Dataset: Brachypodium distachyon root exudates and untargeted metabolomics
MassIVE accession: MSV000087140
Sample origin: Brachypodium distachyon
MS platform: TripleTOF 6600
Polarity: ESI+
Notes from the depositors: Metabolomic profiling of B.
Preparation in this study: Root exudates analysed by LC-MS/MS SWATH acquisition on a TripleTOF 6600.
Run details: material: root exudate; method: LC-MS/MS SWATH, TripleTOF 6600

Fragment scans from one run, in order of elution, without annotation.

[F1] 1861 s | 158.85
│ m/z │ height │
│ 79.0205 │ 1000 │
│ 63.9968 │ 587 │
│ 57.9341 │ 237 │
│ 119.9174 │ 206 │
│ 61.0099 │ 199 │
│ 120.9230 │ 145 │
│ 62.9893 │ 113 │
│ 135.9453 │ 99 │
│ 100.0742 │ 79 │
│ 59.9290 │ 75 │

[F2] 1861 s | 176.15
│ m/z │ height │
│ 101.0013 │ 1000 │
│ 134.9548 │ 251 │
│ 79.0211 │ 213 │
│ 57.9337 │ 157 │
│ 101.9192 │ 109 │
│ 58.9873 │ 102 │
│ 70.0643 │ 92 │
│ 101.9978 │ 90 │
│ 102.9275 │ 84 │
│ 72.9365 │ 82 │

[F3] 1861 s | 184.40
│ m/z │ height │
│ 174.0037 │ 1000 │
│ 79.0199 │ 243 │
│ 130.9494 │ 191 │
│ 102.9697 │ 158 │
│ 108.0280 │ 145 │
│ 119.0008 │ 132 │
│ 175.0069 │ 132 │
│ 102.9139 │ 107 │
│ 84.9582 │ 91 │
│ 100.9915 │ 81 │

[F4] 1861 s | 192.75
│ m/z │ height │
│ 100.0744 │ 1000 │
│ 114.0891 │ 248 │
│ 189.9808 │ 234 │
│ 70.0646 │ 228 │
│ 176.0018 │ 119 │
│ 152.0359 │ 113 │
│ 56.0490 │ 106 │
│ 174.0049 │ 106 │
│ 118.9233 │ 103 │
│ 72.9358 │ 88 │

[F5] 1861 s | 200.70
│ m/z │ height │
│ 135.9460 │ 1000 │
│ 57.9342 │ 747 │
│ 120.9231 │ 717 │
│ 119.9163 │ 574 │
│ 137.9426 │ 483 │
│ 197.0611 │ 475 │
│ 100.0743 │ 410 │
│ 198.0574 │ 402 │
│ 163.9526 │ 382 │
│ 122.9184 │ 307 │

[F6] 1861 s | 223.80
│ m/z │ height │
│ 103.0047 │ 1000 │
│ 146.9937 │ 627 │
│ 218.0300 │ 472 │
│ 105.0028 │ 232 │
│ 196.0612 │ 159 │
│ 136.0752 │ 158 │
│ 79.0205 │ 158 │
│ 104.0068 │ 154 │
│ 174.0038 │ 141 │
│ 130.9602 │ 130 │

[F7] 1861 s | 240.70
│ m/z │ height │
│ 58.0650 │ 1000 │
│ 163.9841 │ 775 │
│ 148.9608 │ 632 │
│ 196.0604 │ 339 │
│ 218.0300 │ 328 │
│ 81.0687 │ 295 │
│ 123.1151 │ 278 │
│ 165.9814 │ 143 │
│ 164.9850 │ 123 │
│ 85.9717 │ 115 │

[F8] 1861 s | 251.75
│ m/z │ height │
│ 170.9149 │ 1000 │
│ 218.0298 │ 962 │
│ 196.0607 │ 884 │
│ 172.9107 │ 758 │
│ 119.9158 │ 500 │
│ 234.0058 │ 488 │
│ 134.9387 │ 473 │
│ 174.0031 │ 343 │
│ 155.8912 │ 292 │
│ 174.9074 │ 211 │

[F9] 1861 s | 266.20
│ m/z │ height │
│ 196.0607 │ 1000 │
│ 133.9462 │ 667 │
│ 134.9391 │ 569 │
│ 118.9228 │ 415 │
│ 79.0205 │ 413 │
│ 251.9790 │ 372 │
│ 136.9521 │ 351 │
│ 101.9488 │ 341 │
│ 195.9457 │ 267 │
│ 196.9747 │ 255 │

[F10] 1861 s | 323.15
│ m/z │ height │
│ 196.0611 │ 1000 │
│ 251.9783 │ 516 │
│ 234.0061 │ 394 │
│ 218.0299 │ 354 │
│ 214.1768 │ 339 │
│ 163.9834 │ 269 │
│ 249.9781 │ 250 │
│ 253.9736 │ 208 │
│ 170.9146 │ 198 │
│ 179.9612 │ 176 │

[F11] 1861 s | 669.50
│ m/z │ height │
│ 196.0616 │ 1000 │
│ 413.0834 │ 362 │
│ 234.0141 │ 248 │
│ 218.0378 │ 219 │
│ 429.0612 │ 177 │
│ 447.0318 │ 171 │
│ 240.2287 │ 167 │
│ 425.1304 │ 113 │
│ 391.1142 │ 108 │
│ 251.9799 │ 100 │

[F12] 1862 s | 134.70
│ m/z │ height │
│ 58.9876 │ 1000 │
│ 62.9894 │ 919 │
│ 82.9907 │ 590 │
│ 74.9783 │ 402 │
│ 50.9719 │ 368 │
│ 81.9894 │ 282 │
│ 72.9365 │ 193 │
│ 57.9340 │ 177 │
│ 75.9799 │ 141 │
│ 78.0122 │ 133 │

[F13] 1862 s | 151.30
│ m/z │ height │
│ 57.9341 │ 1000 │
│ 72.9363 │ 905 │
│ 59.9294 │ 543 │
│ 62.9891 │ 372 │
│ 74.9366 │ 199 │
│ 61.9265 │ 198 │
│ 55.9328 │ 194 │
│ 135.9458 │ 188 │
│ 119.9156 │ 166 │
│ 139.9381 │ 164 │

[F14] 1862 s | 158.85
│ m/z │ height │
│ 79.0201 │ 1000 │
│ 63.9969 │ 614 │
│ 119.9158 │ 301 │
│ 57.9342 │ 280 │
│ 61.0101 │ 178 │
│ 120.9224 │ 167 │
│ 135.9439 │ 156 │
│ 62.9887 │ 148 │
│ 56.9640 │ 132 │
│ 59.9298 │ 122 │

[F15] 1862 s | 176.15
│ m/z │ height │
│ 101.0015 │ 1000 │
│ 134.9516 │ 255 │
│ 79.0194 │ 202 │
│ 57.9345 │ 153 │
│ 70.0637 │ 94 │
│ 135.9481 │ 92 │
│ 72.9361 │ 79 │
│ 119.9162 │ 78 │
│ 55.9335 │ 68 │
│ 56.9403 │ 65 │

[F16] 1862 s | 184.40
│ m/z │ height │
│ 174.0041 │ 1000 │
│ 79.0196 │ 281 │
│ 130.9511 │ 200 │
│ 102.9679 │ 147 │
│ 118.9993 │ 143 │
│ 175.0050 │ 139 │
│ 108.0282 │ 133 │
│ 102.9118 │ 125 │
│ 100.9895 │ 97 │
│ 104.9274 │ 85 │

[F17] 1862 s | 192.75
│ m/z │ height │
│ 100.0746 │ 1000 │
│ 114.0896 │ 285 │
│ 189.9807 │ 251 │
│ 70.0644 │ 224 │
│ 56.0493 │ 137 │
│ 118.9221 │ 135 │
│ 176.0021 │ 131 │
│ 174.0041 │ 112 │
│ 152.0341 │ 111 │
│ 79.0203 │ 98 │

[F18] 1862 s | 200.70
│ m/z │ height │
│ 135.9465 │ 1000 │
│ 57.9335 │ 695 │
│ 120.9232 │ 585 │
│ 119.9149 │ 489 │
│ 197.0642 │ 431 │
│ 163.9523 │ 421 │
│ 137.9427 │ 416 │
│ 100.0734 │ 397 │
│ 198.0572 │ 347 │
│ 122.9176 │ 271 │

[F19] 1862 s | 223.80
│ m/z │ height │
│ 103.0050 │ 1000 │
│ 146.9934 │ 591 │
│ 136.0739 │ 374 │
│ 94.0634 │ 188 │
│ 218.0294 │ 188 │
│ 105.0017 │ 177 │
│ 79.0204 │ 167 │
│ 104.0061 │ 149 │
│ 148.9910 │ 108 │
│ 142.9889 │ 98 │

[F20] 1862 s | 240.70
│ m/z │ height │
│ 58.0651 │ 1000 │
│ 163.9832 │ 896 │
│ 148.9602 │ 822 │
│ 218.0294 │ 469 │
│ 196.0612 │ 379 │
│ 123.1141 │ 305 │
│ 81.0690 │ 292 │
│ 165.9821 │ 157 │
│ 149.9605 │ 137 │
│ 164.9848 │ 124 │

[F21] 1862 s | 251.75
│ m/z │ height │
│ 170.9146 │ 1000 │
│ 196.0604 │ 819 │
│ 218.0296 │ 763 │
│ 172.9106 │ 594 │
│ 134.9457 │ 531 │
│ 168.9141 │ 513 │
│ 234.0058 │ 424 │
│ 153.8904 │ 395 │
│ 155.8894 │ 386 │
│ 119.9152 │ 348 │

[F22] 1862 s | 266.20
│ m/z │ height │
│ 196.0615 │ 1000 │
│ 134.9392 │ 758 │
│ 133.9459 │ 427 │
│ 136.9349 │ 372 │
│ 118.9220 │ 354 │
│ 136.9534 │ 351 │
│ 79.0204 │ 306 │
│ 251.9778 │ 295 │
│ 101.9490 │ 281 │
│ 249.9779 │ 234 │

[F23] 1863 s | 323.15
│ m/z │ height │
│ 196.0610 │ 1000 │
│ 214.1770 │ 648 │
│ 251.9800 │ 550 │
│ 234.0072 │ 408 │
│ 218.0299 │ 378 │
│ 163.9834 │ 269 │
│ 168.1727 │ 258 │
│ 249.9767 │ 253 │
│ 237.1306 │ 238 │
│ 253.9753 │ 210 │

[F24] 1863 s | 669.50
│ m/z │ height │
│ 196.0613 │ 1000 │
│ 413.0843 │ 363 │
│ 234.0137 │ 265 │
│ 218.0375 │ 227 │
│ 429.0607 │ 183 │
│ 447.0304 │ 174 │
│ 425.1308 │ 131 │
│ 391.1146 │ 114 │
│ 251.9796 │ 104 │
│ 445.0299 │ 94 │

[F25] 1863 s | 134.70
│ m/z │ height │
│ 58.9877 │ 1000 │
│ 62.9896 │ 829 │
│ 82.9910 │ 565 │
│ 74.9773 │ 396 │
│ 50.9723 │ 335 │
│ 81.9890 │ 245 │
│ 57.9342 │ 171 │
│ 72.9362 │ 160 │
│ 75.9796 │ 153 │
│ 73.9748 │ 151 │

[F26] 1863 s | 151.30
│ m/z │ height │
│ 57.9340 │ 1000 │
│ 72.9361 │ 855 │
│ 59.9297 │ 649 │
│ 62.9898 │ 409 │
│ 120.9221 │ 227 │
│ 74.9353 │ 217 │
│ 61.9265 │ 206 │
│ 102.9281 │ 175 │
│ 55.9340 │ 161 │
│ 71.9280 │ 160 │

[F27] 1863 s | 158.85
│ m/z │ height │
│ 79.0205 │ 1000 │
│ 63.9973 │ 583 │
│ 57.9342 │ 292 │
│ 119.9166 │ 222 │
│ 120.9235 │ 178 │
│ 135.9445 │ 122 │
│ 61.0093 │ 120 │
│ 62.9888 │ 99 │
│ 58.0651 │ 91 │
│ 59.9290 │ 88 │

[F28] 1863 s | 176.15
│ m/z │ height │
│ 101.0011 │ 1000 │
│ 134.9543 │ 330 │
│ 79.0195 │ 178 │
│ 57.9341 │ 169 │
│ 70.0659 │ 107 │
│ 135.9454 │ 104 │
│ 101.9946 │ 96 │
│ 56.9416 │ 90 │
│ 58.9870 │ 80 │
│ 120.9229 │ 79 │

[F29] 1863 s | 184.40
│ m/z │ height │
│ 174.0046 │ 1000 │
│ 130.9494 │ 224 │
│ 79.0203 │ 220 │
│ 108.0274 │ 161 │
│ 118.9993 │ 154 │
│ 102.9125 │ 144 │
│ 102.9692 │ 134 │
│ 84.9586 │ 109 │
│ 175.0052 │ 104 │
│ 100.9889 │ 101 │

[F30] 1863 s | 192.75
│ m/z │ height │
│ 100.0750 │ 1000 │
│ 189.9820 │ 275 │
│ 114.0900 │ 271 │
│ 70.0647 │ 263 │
│ 118.9229 │ 130 │
│ 79.0204 │ 130 │
│ 176.0017 │ 127 │
│ 56.0497 │ 118 │
│ 174.0049 │ 117 │
│ 152.0364 │ 115 │
